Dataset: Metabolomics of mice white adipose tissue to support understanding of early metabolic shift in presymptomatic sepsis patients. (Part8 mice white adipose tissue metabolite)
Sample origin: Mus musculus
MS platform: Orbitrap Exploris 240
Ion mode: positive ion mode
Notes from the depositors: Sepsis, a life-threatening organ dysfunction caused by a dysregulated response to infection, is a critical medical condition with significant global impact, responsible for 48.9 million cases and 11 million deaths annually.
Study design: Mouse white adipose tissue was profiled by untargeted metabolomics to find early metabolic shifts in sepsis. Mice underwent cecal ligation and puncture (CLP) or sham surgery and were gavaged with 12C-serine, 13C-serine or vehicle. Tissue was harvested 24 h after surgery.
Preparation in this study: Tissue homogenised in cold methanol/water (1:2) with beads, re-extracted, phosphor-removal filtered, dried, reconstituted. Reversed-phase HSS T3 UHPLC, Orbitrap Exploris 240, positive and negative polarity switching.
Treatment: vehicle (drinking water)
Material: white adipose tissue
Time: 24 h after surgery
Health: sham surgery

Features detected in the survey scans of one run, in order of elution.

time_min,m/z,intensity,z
7.11,88.022,4.9e5,-
7.11,721.424,4.9e5,3
7.11,770.608,4.6e5,-
7.11,285.131,4.2e5,-
7.11,770.336,3.8e5,-
7.11,770.517,3.7e5,-
7.11,769.336,3.2e5,-
7.11,663.384,3.1e5,-
7.11,263.149,3.1e5,-
7.11,706.308,2.9e5,-
7.11,769.061,2.7e5,-
7.11,845.868,2.6e5,2
7.11,847.568,2.5e5,-
7.11,449.276,2.3e5,-
7.11,847.468,2.1e5,-
7.11,706.226,2.1e5,-
7.11,86.096,2.0e5,-
7.11,705.137,1.9e5,1
7.11,146.118,1.8e5,-
7.11,207.099,1.7e5,-
7.11,770.789,1.5e5,-
7.11,939.740,1.2e5,-
7.11,188.128,1.2e5,-
7.11,380.252,1.1e5,-
7.12,511.328,7.7e5,2
7.12,245.138,4.5e5,-
7.12,846.166,2.7e5,1
7.12,845.765,2.3e5,2
7.12,847.266,2.2e5,-
7.12,670.581,2.1e5,-
7.12,386.275,1.2e5,-
7.12,229.107,1.1e5,-
7.12,837.473,1.1e5,2
7.12,139.112,1.1e5,-
7.12,544.317,9.0e4,-
7.13,533.341,7.5e5,2
7.13,280.238,4.8e5,-
7.13,184.133,2.8e5,-
7.13,847.369,2.5e5,-
7.13,698.908,2.4e5,-
7.13,306.155,2.2e5,-
7.13,724.430,1.6e5,-
7.13,838.773,1.4e5,-
7.13,146.081,8.8e4,-
7.14,219.138,9.2e5,-
7.14,229.143,5.2e5,-
7.14,335.134,4.3e5,-
7.14,301.162,4.2e5,-
7.14,821.459,3.9e5,-
7.14,491.808,3.2e5,-
7.14,157.086,2.1e5,-
7.14,332.197,1.6e5,-
7.14,130.159,1.5e5,-
7.14,111.080,1.2e5,-
7.14,84.044,1.1e5,-
7.15,229.227,9.8e5,-
7.15,555.354,7.4e5,2
7.15,373.090,4.4e5,-
7.15,366.176,3.8e5,-
7.15,807.204,3.3e5,-
7.15,269.136,2.5e5,-
7.15,209.115,2.4e5,-
7.15,128.107,2.1e5,-
7.15,119.086,1.9e5,-
7.15,304.176,1.3e5,-
7.15,149.096,1.3e5,-
7.16,241.141,5.8e5,-
7.16,169.122,5.0e5,-
7.16,168.138,3.5e5,-
7.16,819.463,2.7e5,-
7.16,137.096,2.4e5,-
7.16,186.149,2.3e5,-
7.16,839.865,2.2e5,-
7.16,211.133,2.0e5,-
7.16,113.096,1.5e5,-
7.16,187.132,1.5e5,-
7.16,196.170,1.2e5,-
7.16,227.175,1.2e5,-
7.16,133.086,9.4e4,-
7.17,107.085,6.4e5,-
7.17,321.131,6.3e5,-
7.17,577.367,6.1e5,2
7.17,223.130,6.0e5,-
7.17,358.270,4.1e5,-
7.17,149.023,3.2e5,-
7.17,81.070,2.8e5,-
7.17,514.360,2.7e5,-
7.17,470.304,2.5e5,-
7.17,163.075,2.5e5,-
7.17,191.104,2.0e5,-
7.17,674.847,2.0e5,-
7.17,682.724,1.8e5,3
7.17,135.080,1.5e5,-
7.17,109.065,9.9e4,-
7.18,599.380,5.4e5,-
7.18,378.239,3.7e5,-
7.19,392.255,6.6e5,1
7.19,621.393,4.8e5,-
7.19,843.221,4.1e5,-
7.19,843.471,3.2e5,-
7.19,684.914,2.9e5,-
7.19,417.250,2.6e5,-
7.19,330.239,1.9e5,-
7.19,414.236,1.8e5,-
7.19,116.986,1.4e5,-
7.19,179.064,1.4e5,-
7.21,730.080,4.9e5,3
7.21,117.091,3.4e5,-
7.21,228.149,3.1e5,-
7.21,356.254,1.4e5,-
7.21,197.117,1.3e5,-
7.22,273.167,5.0e5,-
7.22,337.125,3.2e5,-
7.22,164.074,2.7e5,-
7.22,583.685,2.7e5,-
7.22,207.159,2.7e5,-
7.22,756.430,2.5e5,-
7.22,215.128,1.5e5,-
7.22,175.133,1.5e5,-
7.22,130.963,1.2e5,-
7.22,139.112,1.1e5,-
7.22,180.102,1.0e5,-
7.22,131.961,1.0e5,-
7.22,120.102,9.3e4,-
7.23,315.168,5.4e5,-
7.23,809.110,3.0e5,-
7.23,233.115,2.8e5,-
7.23,809.276,2.6e5,-
7.23,145.101,2.0e5,-
7.23,825.466,1.6e5,-
7.23,803.192,1.4e5,-
7.23,207.099,1.3e5,-
7.23,99.080,1.1e5,-
7.23,825.211,1.1e5,-
7.23,163.112,9.1e4,-
7.23,100.112,8.7e4,-
7.24,199.094,9.1e5,-
7.24,121.049,4.9e5,-
7.24,101.060,3.6e5,-
7.24,235.154,1.8e5,-
7.24,131.107,1.6e5,-
7.24,970.933,1.6e5,-
7.25,127.015,5.9e5,-
7.25,98.984,3.3e5,-
7.25,181.122,1.5e5,-
7.26,225.149,1.3e5,-
7.26,127.112,1.1e5,-
7.27,88.022,9.8e5,-
7.27,179.107,9.1e5,-
7.27,792.870,5.2e5,-
7.27,181.071,5.1e5,-
7.27,163.060,4.5e5,-
7.27,753.479,4.0e5,-
7.27,697.397,3.4e5,3
7.27,133.065,3.0e5,-
7.27,792.924,2.7e5,-
7.27,142.123,2.5e5,-
7.27,753.527,2.5e5,-
7.27,189.037,2.5e5,-
7.27,753.327,2.2e5,-
7.27,193.122,2.1e5,-
7.28,151.112,9.9e5,-
7.28,203.128,7.5e5,-
7.28,189.112,6.8e5,-
7.28,133.101,6.7e5,-
7.28,223.130,6.1e5,-
7.28,171.102,5.6e5,-
7.28,93.070,4.8e5,-
7.28,202.144,4.4e5,-
7.28,792.976,4.1e5,-
7.28,183.102,3.9e5,-
7.28,836.973,3.7e5,-
7.28,793.185,2.9e5,-
7.28,837.029,2.8e5,-
7.28,125.096,2.6e5,-
7.28,185.117,2.3e5,-
7.28,183.138,2.3e5,-
7.28,792.817,2.2e5,-
7.28,168.138,1.9e5,-
7.29,225.043,9.3e5,-
7.29,123.117,5.5e5,-
7.30,671.390,9.9e5,-
7.30,204.105,4.3e5,-
7.30,792.184,2.9e5,-
7.30,213.149,2.7e5,-
7.32,671.641,7.4e5,-
7.33,155.107,9.2e5,-
7.33,185.115,6.0e5,-
7.33,83.086,5.3e5,-
7.33,173.117,5.0e5,-
7.33,195.099,4.9e5,-
7.33,109.101,4.3e5,-
7.33,154.123,3.0e5,-
7.35,383.264,2.5e5,-
7.35,640.395,1.9e5,-
7.37,838.471,9.2e5,3
7.38,177.127,1.0e6,-
7.38,186.149,5.5e5,-
7.38,341.244,3.8e5,-
7.39,201.149,6.6e5,-
